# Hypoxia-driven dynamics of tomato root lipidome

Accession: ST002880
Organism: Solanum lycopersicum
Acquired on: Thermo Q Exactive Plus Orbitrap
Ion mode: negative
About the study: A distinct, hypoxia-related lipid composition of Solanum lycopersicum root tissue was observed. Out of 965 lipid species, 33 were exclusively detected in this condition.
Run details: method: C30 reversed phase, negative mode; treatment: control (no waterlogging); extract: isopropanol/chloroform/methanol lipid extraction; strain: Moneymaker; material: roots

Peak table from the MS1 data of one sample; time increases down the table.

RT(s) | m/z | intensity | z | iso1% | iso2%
859 | 954.6596 | 1.3e5 | 1 | 58 | 20
859 | 112.9803 | 1.2e5 | - | - | -
859 | 136.8904 | 1.1e5 | - | - | -
859 | 134.8934 | 3.0e5 | - | - | -
859 | 567.3822 | 1.8e5 | 1 | 39 | 35
859 | 773.5341 | 1.3e5 | - | - | -
861 | 766.5396 | 9.5e4 | 1 | 50 | 15
861 | 774.5371 | 6.6e4 | - | - | -
862 | 702.5085 | 2.4e5 | 1 | 39 | -
862 | 778.5607 | 1.1e5 | 1 | 48 | -
863 | 117.9177 | 2.0e5 | - | - | -
863 | 112.9461 | 1.3e5 | - | - | -
864 | 937.6111 | 6.9e4 | 1 | 50 | 20
865 | 112.9801 | 1.4e5 | - | - | -
865 | 133.9227 | 2.1e5 | - | - | -
865 | 582.5104 | 7.7e4 | - | - | -
866 | 650.4980 | 6.4e4 | 1 | 36 | -
866 | 754.5396 | 5.3e5 | 1 | 47 | -
866 | 149.9358 | 4.1e5 | - | - | -
867 | 103.0386 | 1.1e5 | - | - | -
867 | 761.5342 | 2.5e5 | 1 | 46 | 16
867 | 113.0238 | 1.1e5 | - | - | -
868 | 146.9221 | 1.3e5 | - | - | -
868 | 112.9804 | 1.4e5 | - | - | -
869 | 117.9350 | 3.6e5 | - | - | -
869 | 411.3845 | 3.0e5 | 1 | 29 | 9
869 | 113.0228 | 1.7e5 | - | - | -
869 | 158.9896 | 6.8e4 | - | - | -
869 | 112.9808 | 1.3e5 | - | - | -
869 | 867.5453 | 9.4e4 | 1 | 43 | -
871 | 112.9452 | 1.4e5 | - | - | -
871 | 431.3531 | 7.6e4 | - | - | -
871 | 602.3470 | 7.3e4 | - | - | -
872 | 842.5920 | 2.3e5 | 1 | 58 | 20
872 | 112.9800 | 1.5e5 | - | - | -
872 | 603.3403 | 1.2e5 | 1 | 42 | 17
873 | 248.9603 | 1.7e5 | 1 | 8 | -
873 | 601.3435 | 1.8e5 | - | - | -
877 | 113.9249 | 2.4e5 | - | - | -
877 | 112.9458 | 1.4e5 | - | - | -
878 | 963.6266 | 2.6e5 | 1 | 58 | 25
878 | 825.5741 | 2.5e5 | 1 | 55 | 14
878 | 788.5467 | 6.8e4 | 1 | 39 | -
879 | 112.9802 | 1.4e5 | - | - | -
879 | 158.9897 | 7.7e4 | - | - | -
880 | 130.9277 | 1.2e5 | - | - | -
880 | 863.5659 | 9.4e4 | 1 | 41 | 13
881 | 587.4684 | 3.1e5 | 1 | 40 | 11
881 | 112.9445 | 1.5e5 | - | - | -
882 | 113.9249 | 4.0e5 | - | - | -
882 | 206.9722 | 6.9e4 | - | - | -
884 | 133.9224 | 3.1e5 | - | - | -
884 | 113.0230 | 1.9e5 | - | - | -
884 | 112.9800 | 1.8e5 | - | - | -
884 | 130.9277 | 1.4e5 | - | - | -
885 | 479.3743 | 8.5e4 | 1 | 44 | -
886 | 117.9350 | 5.3e5 | - | - | -
886 | 149.9358 | 4.3e5 | - | - | -
886 | 593.3517 | 3.3e5 | 1 | 41 | 14
886 | 112.9443 | 9.4e4 | - | - | -
886 | 341.8573 | 7.3e4 | - | - | -
886 | 173.9253 | 6.9e4 | - | - | -
887 | 100.9245 | 2.1e5 | - | - | -
887 | 342.8550 | 8.4e4 | - | - | -
888 | 112.9809 | 1.4e5 | - | - | -
888 | 113.9249 | 4.0e5 | - | - | -
889 | 112.9454 | 1.7e5 | - | - | -
889 | 990.6457 | 8.0e4 | 1 | 30 | -
890 | 115.9149 | 6.4e4 | - | - | -
890 | 113.9249 | 4.7e5 | - | - | -
890 | 113.0219 | 1.3e5 | - | - | -
891 | 989.6425 | 1.1e5 | - | - | -
891 | 130.9277 | 1.7e5 | - | - | -
891 | 115.9150 | 7.3e4 | - | - | -
892 | 101.9323 | 3.1e5 | - | - | -
892 | 158.9095 | 6.7e4 | - | - | -
893 | 812.5451 | 4.1e5 | 1 | 49 | -
893 | 145.9301 | 2.0e5 | - | - | -
893 | 115.9587 | 7.7e4 | - | - | -
894 | 142.9278 | 4.9e5 | - | - | -
894 | 149.9358 | 4.2e5 | - | - | -
894 | 100.9245 | 2.5e5 | 1 | 14 | -
894 | 112.9800 | 1.8e5 | - | - | -
894 | 160.9782 | 1.3e5 | - | - | -
894 | 690.5081 | 8.6e4 | 1 | 50 | -
894 | 102.9305 | 8.3e4 | - | - | -
894 | 115.8790 | 8.1e4 | - | - | -
894 | 144.9163 | 6.9e4 | - | - | -
895 | 336.8557 | 8.3e4 | - | - | -
895 | 228.9054 | 7.4e4 | - | - | -
896 | 200.8582 | 4.7e5 | - | - | -
896 | 101.9323 | 3.6e5 | 1 | 6 | -
896 | 114.9327 | 3.3e5 | - | - | -
896 | 259.9006 | 2.6e5 | 1 | 12 | -
896 | 113.0231 | 1.9e5 | - | - | -
896 | 303.8985 | 1.6e5 | - | - | -
896 | 199.8504 | 1.5e5 | - | - | -
896 | 256.9063 | 1.1e5 | - | - | -
896 | 201.8584 | 1.1e5 | - | - | -
896 | 118.9351 | 1.1e5 | - | - | -
896 | 160.9344 | 1.0e5 | - | - | -
896 | 260.8990 | 9.0e4 | - | - | -
896 | 136.8904 | 8.7e4 | - | - | -
896 | 274.8959 | 7.4e4 | - | - | -
896 | 101.9227 | 7.3e4 | - | - | -
897 | 226.9781 | 5.3e5 | - | - | -
897 | 133.9224 | 4.6e5 | - | - | -
897 | 160.9728 | 3.5e5 | 1 | 4 | 7
897 | 134.8934 | 3.0e5 | - | - | -
897 | 749.5341 | 2.8e5 | 1 | 48 | 10
897 | 130.9277 | 2.4e5 | - | - | -
897 | 213.9102 | 2.0e5 | 1 | 12 | -
897 | 210.9159 | 1.0e5 | - | - | -
897 | 159.0396 | 7.6e4 | - | - | -
897 | 101.9400 | 6.7e4 | - | - | -
898 | 160.9173 | 2.1e5 | - | - | -
898 | 131.9144 | 1.8e5 | - | - | -
899 | 112.9806 | 1.6e5 | - | - | -
900 | 113.0221 | 1.3e5 | - | - | -
901 | 112.9457 | 1.5e5 | - | - | -
902 | 113.0230 | 1.8e5 | - | - | -
902 | 755.5429 | 7.1e4 | - | - | -
903 | 112.9806 | 1.4e5 | - | - | -
903 | 793.5799 | 8.9e4 | - | - | -
903 | 112.9803 | 1.5e5 | - | - | -
904 | 754.5395 | 1.6e5 | - | - | -
905 | 792.5765 | 2.1e5 | - | - | -
907 | 112.9457 | 1.5e5 | - | - | -
907 | 742.5397 | 4.0e5 | 1 | 45 | -
907 | 146.9222 | 1.3e5 | - | - | -
908 | 113.0224 | 1.5e5 | - | - | -
908 | 239.0595 | 1.3e5 | - | - | -
908 | 165.0399 | 8.8e4 | - | - | -
908 | 951.6262 | 7.4e4 | 1 | 46 | -
910 | 117.9350 | 2.8e5 | - | - | -
911 | 856.6076 | 2.5e5 | 1 | 54 | -
911 | 113.0229 | 1.7e5 | - | - | -
912 | 113.9248 | 2.0e5 | - | - | -
913 | 813.5751 | 1.9e5 | - | - | -
913 | 652.5137 | 1.0e5 | 1 | 37 | -
914 | 989.6420 | 2.2e5 | 1 | 59 | 19
914 | 814.5629 | 9.7e4 | 1 | 53 | -
915 | 584.5261 | 9.8e4 | 1 | 41 | 14
915 | 112.9801 | 1.6e5 | - | - | -
915 | 113.0224 | 1.6e5 | - | - | -
916 | 113.9248 | 2.5e5 | - | - | -
918 | 248.9603 | 2.4e5 | - | - | -
918 | 112.9457 | 1.4e5 | - | - | -
918 | 180.9724 | 6.8e4 | - | - | -
919 | 149.9358 | 4.2e5 | - | - | -
920 | 113.9249 | 3.4e5 | - | - | -
920 | 113.0228 | 1.7e5 | - | - | -
920 | 623.5048 | 1.7e5 | 1 | 44 | 11
922 | 146.9223 | 1.3e5 | - | - | -
922 | 863.5661 | 8.0e4 | 1 | 42 | -
922 | 705.5126 | 6.6e4 | 1 | 47 | -
923 | 261.9142 | 9.0e4 | - | - | -
923 | 158.9091 | 7.0e4 | - | - | -
923 | 115.8785 | 6.6e4 | - | - | -
924 | 977.6422 | 7.8e4 | - | - | -
924 | 341.8574 | 1.4e5 | - | - | -
924 | 115.9148 | 7.4e4 | - | - | -
924 | 158.9673 | 7.3e4 | - | - | -
925 | 134.9205 | 1.2e5 | - | - | -
926 | 113.9249 | 4.7e5 | - | - | -
926 | 342.8550 | 1.4e5 | - | - | -
926 | 115.9590 | 6.6e4 | - | - | -
927 | 112.9805 | 1.6e5 | - | - | -
927 | 294.9504 | 7.3e4 | - | - | -
928 | 149.9358 | 4.3e5 | 1 | 4 | -
928 | 259.9007 | 3.9e5 | 1 | 9 | 4
928 | 100.9245 | 2.3e5 | - | - | -
928 | 256.9063 | 1.9e5 | - | - | -
928 | 130.9277 | 1.8e5 | - | - | -
928 | 201.8584 | 1.7e5 | - | - | -
928 | 274.8959 | 1.2e5 | 1 | 27 | -
928 | 260.8991 | 1.2e5 | - | - | -
928 | 198.8637 | 6.8e4 | - | - | -
929 | 134.8935 | 4.8e5 | - | - | -
929 | 158.9690 | 7.5e4 | - | - | -
930 | 158.9814 | 8.5e4 | - | - | -
930 | 133.9223 | 4.0e5 | - | - | -
930 | 101.9227 | 6.8e4 | - | - | -
931 | 112.9455 | 1.6e5 | - | - | -
931 | 158.9101 | 7.9e4 | - | - | -
931 | 115.8792 | 7.6e4 | - | - | -
932 | 115.9153 | 7.2e4 | - | - | -
932 | 226.9781 | 5.3e5 | 1 | 6 | -
932 | 113.9249 | 5.3e5 | - | - | -
932 | 133.9224 | 4.1e5 | - | - | -
932 | 844.6077 | 2.5e5 | 1 | 55 | 15
932 | 131.9144 | 1.8e5 | - | - | -
932 | 112.9804 | 1.6e5 | - | - | -
933 | 112.9804 | 1.7e5 | - | - | -
933 | 814.6056 | 7.9e4 | - | - | -
933 | 127.0388 | 6.4e4 | - | - | -
934 | 158.9813 | 7.4e4 | - | - | -
934 | 113.0232 | 1.9e5 | - | - | -
934 | 115.9595 | 7.1e4 | - | - | -
935 | 112.9463 | 1.3e5 | - | - | -
935 | 101.9400 | 6.5e4 | - | - | -
936 | 115.9153 | 7.0e4 | - | - | -
936 | 133.9223 | 3.9e5 | - | - | -
936 | 100.9245 | 2.4e5 | - | - | -
938 | 750.5376 | 1.0e5 | 1 | 28 | -
939 | 956.6754 | 3.1e5 | 1 | 71 | 19
939 | 113.0221 | 1.2e5 | - | - | -
940 | 134.8938 | 3.5e5 | - | - | -
940 | 749.5342 | 2.2e5 | - | - | -
940 | 113.0236 | 1.8e5 | - | - | -
940 | 115.9155 | 6.4e4 | - | - | -
942 | 112.9451 | 1.6e5 | - | - | -
943 | 112.9802 | 1.5e5 | - | - | -
943 | 930.6598 | 1.4e5 | 1 | 56 | 17
944 | 103.0386 | 1.2e5 | - | - | -
944 | 112.9465 | 1.1e5 | - | - | -
945 | 149.9358 | 4.2e5 | - | - | -
945 | 768.5552 | 3.6e5 | 1 | 44 | -
946 | 100.9245 | 2.0e5 | - | - | -
946 | 133.9223 | 3.8e5 | - | - | -
946 | 113.0228 | 2.0e5 | - | - | -
946 | 158.9816 | 7.2e4 | - | - | -
948 | 158.9110 | 7.1e4 | - | - | -
949 | 118.9228 | 3.4e5 | - | - | -
949 | 158.9678 | 7.8e4 | - | - | -
951 | 130.9277 | 2.4e5 | - | - | -
951 | 115.9592 | 9.9e4 | - | - | -
951 | 144.9778 | 6.7e4 | - | - | -
951 | 117.9177 | 3.8e5 | - | - | -
951 | 116.9236 | 6.6e4 | - | - | -
951 | 144.8653 | 6.4e4 | - | - | -
952 | 731.5432 | 3.1e5 | - | - | -
952 | 113.0228 | 2.0e5 | - | - | -
952 | 128.9273 | 7.6e4 | - | - | -
954 | 114.9327 | 3.7e5 | - | - | -
954 | 112.9803 | 1.7e5 | - | - | -
954 | 115.9149 | 1.0e5 | - | - | -
954 | 158.9674 | 7.9e4 | - | - | -
955 | 131.9144 | 2.1e5 | - | - | -
955 | 732.5464 | 7.9e4 | - | - | -
956 | 112.9806 | 1.7e5 | - | - | -
956 | 176.9123 | 7.1e4 | - | - | -
957 | 159.0405 | 6.9e4 | - | - | -
957 | 844.6077 | 2.8e5 | 1 | 52 | 15
957 | 130.9277 | 2.0e5 | - | - | -
958 | 158.9808 | 7.2e4 | - | - | -
960 | 589.4840 | 9.6e4 | 1 | 47 | -
961 | 856.6076 | 2.4e5 | 1 | 50 | 17
961 | 115.9599 | 9.1e4 | - | - | -
962 | 826.5608 | 1.2e5 | 1 | 47 | -
962 | 158.9685 | 7.3e4 | - | - | -
962 | 137.0232 | 6.8e4 | - | - | -
962 | 144.9787 | 6.8e4 | - | - | -
963 | 131.9144 | 2.0e5 | - | - | -
963 | 118.9315 | 6.6e4 | - | - | -
964 | 756.5553 | 1.7e5 | 1 | 55 | -
964 | 158.9818 | 7.2e4 | - | - | -
965 | 113.0229 | 2.2e5 | - | - | -
965 | 130.9277 | 2.0e5 | - | - | -
965 | 112.9802 | 1.8e5 | - | - | -
965 | 158.9898 | 8.2e4 | - | - | -
965 | 159.0388 | 7.2e4 | - | - | -
965 | 832.6079 | 3.9e5 | 1 | 52 | 16
965 | 801.5738 | 1.3e5 | 1 | 47 | 22
965 | 794.5709 | 8.7e4 | - | - | -
967 | 113.0230 | 1.9e5 | - | - | -
969 | 100.9245 | 3.0e5 | - | - | -
969 | 115.9150 | 1.0e5 | - | - | -
969 | 115.9159 | 6.7e4 | - | - | -
969 | 115.8796 | 9.5e4 | - | - | -
970 | 112.9460 | 1.6e5 | - | - | -
970 | 113.0239 | 1.2e5 | - | - | -
971 | 130.9277 | 2.4e5 | - | - | -
971 | 983.8132 | 1.9e5 | 1 | 60 | 21
971 | 113.0217 | 7.5e4 | - | - | -
974 | 112.9804 | 1.7e5 | - | - | -
974 | 535.4160 | 1.2e5 | 1 | 40 | -
974 | 158.9674 | 9.0e4 | - | - | -
976 | 100.9245 | 2.8e5 | - | - | -
976 | 159.0390 | 8.2e4 | - | - | -
976 | 116.9237 | 7.1e4 | - | - | -
976 | 144.9784 | 6.7e4 | - | - | -
977 | 827.5911 | 1.1e5 | 1 | 41 | 19
977 | 101.9400 | 8.1e4 | - | - | -
978 | 158.9085 | 6.5e4 | - | - | -
979 | 117.9177 | 4.6e5 | - | - | -
979 | 101.9323 | 4.1e5 | - | - | -
979 | 130.9277 | 3.0e5 | - | - | -
979 | 112.9806 | 1.5e5 | - | - | -
979 | 158.9812 | 8.9e4 | - | - | -
979 | 158.9674 | 8.6e4 | - | - | -
979 | 113.0237 | 1.7e5 | - | - | -
979 | 115.9234 | 9.6e4 | - | - | -
980 | 190.9204 | 7.0e4 | - | - | -
981 | 214.9088 | 8.9e4 | - | - | -
982 | 131.9144 | 2.2e5 | 1 | 13 | -
982 | 199.8504 | 1.9e5 | - | - | -
982 | 158.9683 | 7.9e4 | - | - | -
983 | 130.9277 | 2.6e5 | - | - | -
983 | 763.5499 | 7.7e4 | 1 | 54 | -
984 | 115.9595 | 9.6e4 | - | - | -
985 | 149.9358 | 4.6e5 | - | - | -
985 | 101.9326 | 3.9e5 | - | - | -
985 | 100.9245 | 3.6e5 | - | - | -
985 | 160.9173 | 3.1e5 | - | - | -
985 | 303.8986 | 2.2e5 | - | - | -
985 | 115.9150 | 1.0e5 | - | - | -
985 | 101.9227 | 9.4e4 | - | - | -
986 | 112.9803 | 1.4e5 | - | - | -
986 | 335.9123 | 7.3e4 | 1 | 36 | -
987 | 134.9206 | 1.6e5 | - | - | -
987 | 115.8788 | 1.0e5 | - | - | -
987 | 417.8759 | 9.4e4 | - | - | -
987 | 158.9097 | 8.1e4 | - | - | -
987 | 144.8661 | 7.3e4 | - | - | -
988 | 117.9177 | 4.2e5 | - | - | -
988 | 115.9590 | 9.8e4 | - | - | -
988 | 113.0225 | 1.7e5 | - | - | -
988 | 144.9163 | 8.2e4 | - | - | -
988 | 159.0381 | 7.7e4 | - | - | -
989 | 160.9345 | 1.1e5 | - | - | -
989 | 116.9237 | 6.9e4 | - | - | -
990 | 757.5587 | 1.4e5 | 1 | 28 | -
990 | 112.9451 | 1.4e5 | - | - | -
991 | 471.3844 | 4.0e5 | 1 | 38 | -
992 | 100.9245 | 3.3e5 | - | - | -
992 | 756.5552 | 3.1e5 | - | - | -
992 | 144.9282 | 7.8e4 | - | - | -
992 | 144.9271 | 7.3e4 | - | - | -
992 | 115.9150 | 1.1e5 | - | - | -
992 | 144.9168 | 8.3e4 | - | - | -
993 | 189.9204 | 4.9e5 | - | - | -
994 | 112.9802 | 1.5e5 | - | - | -
995 | 114.9327 | 4.2e5 | - | - | -
995 | 158.9675 | 8.2e4 | - | - | -
996 | 115.9235 | 1.0e5 | - | - | -
996 | 158.9814 | 8.8e4 | - | - | -
996 | 159.0393 | 8.1e4 | - | - | -
996 | 144.9787 | 7.1e4 | - | - | -
996 | 113.0231 | 1.7e5 | - | - | -
996 | 115.9597 | 1.0e5 | - | - | -
996 | 158.9899 | 8.8e4 | - | - | -
996 | 128.9273 | 7.4e4 | - | - | -
997 | 112.9809 | 1.2e5 | - | - | -
999 | 130.9277 | 2.4e5 | - | - | -
999 | 117.9177 | 4.6e5 | - | - | -
999 | 102.9305 | 1.2e5 | - | - | -
999 | 158.9676 | 7.7e4 | - | - | -
1000 | 744.5559 | 8.9e4 | 1 | 46 | 17
1000 | 119.9230 | 6.7e4 | - | - | -
1001 | 112.9450 | 1.3e5 | - | - | -
1001 | 115.9151 | 1.0e5 | - | - | -
1001 | 115.8786 | 9.3e4 | - | - | -
1002 | 100.9245 | 2.8e5 | - | - | -
1002 | 112.9801 | 1.5e5 | - | - | -
1002 | 827.5898 | 1.3e5 | 1 | 47 | -
1002 | 144.8662 | 6.6e4 | - | - | -
1003 | 134.8937 | 3.7e5 | - | - | -
1003 | 117.9177 | 4.2e5 | - | - | -
1003 | 144.9791 | 7.1e4 | - | - | -
1004 | 118.9228 | 4.6e5 | - | - | -
1004 | 159.0653 | 9.3e4 | - | - | -
1004 | 257.9085 | 8.4e4 | - | - | -
1004 | 129.0180 | 6.9e4 | - | - | -
1005 | 145.9301 | 2.8e5 | - | - | -
1005 | 117.0179 | 1.1e5 | - | - | -
1005 | 113.0231 | 1.8e5 | - | - | -
1006 | 115.9248 | 8.7e4 | - | - | -
1006 | 158.9814 | 7.0e4 | - | - | -
1007 | 112.9461 | 1.6e5 | - | - | -
1007 | 115.8797 | 9.6e4 | - | - | -
1007 | 112.9894 | 1.2e5 | - | - | -
1009 | 133.9224 | 5.1e5 | - | - | -
1009 | 112.9800 | 1.7e5 | - | - | -
1009 | 100.9245 | 2.7e5 | - | - | -
1009 | 991.6579 | 9.3e4 | - | - | -
1009 | 144.9163 | 6.9e4 | - | - | -
1009 | 127.0388 | 6.6e4 | - | - | -
1010 | 113.0231 | 2.1e5 | - | - | -
1010 | 115.9595 | 9.6e4 | - | - | -
1010 | 115.9153 | 8.8e4 | - | - | -
1011 | 112.9447 | 1.5e5 | - | - | -
1011 | 112.9803 | 1.4e5 | - | - | -
1011 | 756.5550 | 1.1e5 | 1 | 47 | -
1011 | 158.9825 | 8.4e4 | - | - | -
1011 | 158.9084 | 7.7e4 | - | - | -
1014 | 654.5682 | 7.4e4 | - | - | -
1015 | 159.0387 | 8.1e4 | - | - | -
1016 | 158.9817 | 8.3e4 | - | - | -
1016 | 280.8983 | 7.8e4 | - | - | -
1017 | 861.6507 | 4.7e5 | - | - | -
1017 | 248.9603 | 1.5e5 | - | - | -
1017 | 937.5341 | 1.5e5 | 1 | 87 | 37
1017 | 928.6348 | 9.1e4 | 1 | 59 | 16
1017 | 137.0233 | 8.2e4 | - | - | -
1018 | 681.5122 | 9.4e4 | 1 | 58 | -
1018 | 261.9142 | 8.8e4 | - | - | -
1019 | 136.8904 | 3.6e5 | - | - | -
1019 | 974.6244 | 2.8e5 | 1 | 71 | 23
1019 | 342.8550 | 1.3e5 | - | - | -
